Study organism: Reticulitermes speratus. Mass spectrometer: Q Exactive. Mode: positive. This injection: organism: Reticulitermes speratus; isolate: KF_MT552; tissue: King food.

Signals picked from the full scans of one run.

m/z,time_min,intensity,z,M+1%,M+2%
335.2218,13.10,4.6e4,-,-,-
735.1394,13.10,4.2e4,-,-,-
347.2903,13.13,1.1e5,-,-,-
390.3216,13.13,9.0e4,-,-,-
262.0691,13.13,4.8e4,-,-,-
746.5629,13.13,4.2e4,-,-,-
430.2461,13.16,9.8e4,-,-,-
659.2716,13.16,7.3e4,-,-,-
287.2381,13.16,6.0e4,-,-,-
364.3420,13.16,5.9e4,-,-,-
867.2182,13.20,2.3e5,1,36,-
304.1940,13.20,9.3e4,-,-,-
463.1187,13.20,9.0e4,1,39,-
289.2370,13.20,7.5e4,-,-,-
446.2914,13.20,4.8e4,-,-,-
449.2557,13.20,4.4e4,-,-,-
304.3080,13.23,1.3e5,-,-,-
486.3794,13.23,4.9e4,-,-,-
658.5103,13.23,4.4e4,-,-,-
297.2425,13.23,4.2e4,-,-,-
352.3207,13.23,4.1e4,-,-,-
279.2318,13.23,3.9e4,-,-,-
326.3051,13.26,8.2e4,-,-,-
422.3115,13.26,4.6e4,-,-,-
332.9593,13.34,1.6e5,-,-,-
328.9152,13.34,1.2e5,-,-,-
312.9429,13.34,9.1e4,-,-,-
331.9736,13.34,7.6e4,-,-,-
304.3136,13.34,6.5e4,-,-,-
346.9383,13.34,5.4e4,-,-,-
304.2818,13.34,5.2e4,-,-,-
318.9434,13.37,5.2e4,-,-,-
243.0429,13.37,4.4e4,-,-,-
488.3252,13.40,2.2e5,-,-,-
364.3056,13.40,8.4e4,-,-,-
735.1393,13.40,5.1e4,-,-,-
393.0655,13.44,1.7e5,-,-,-
480.1574,13.44,1.3e5,1,24,-
336.9665,13.44,1.3e5,-,-,-
377.0186,13.44,1.2e5,-,-,-
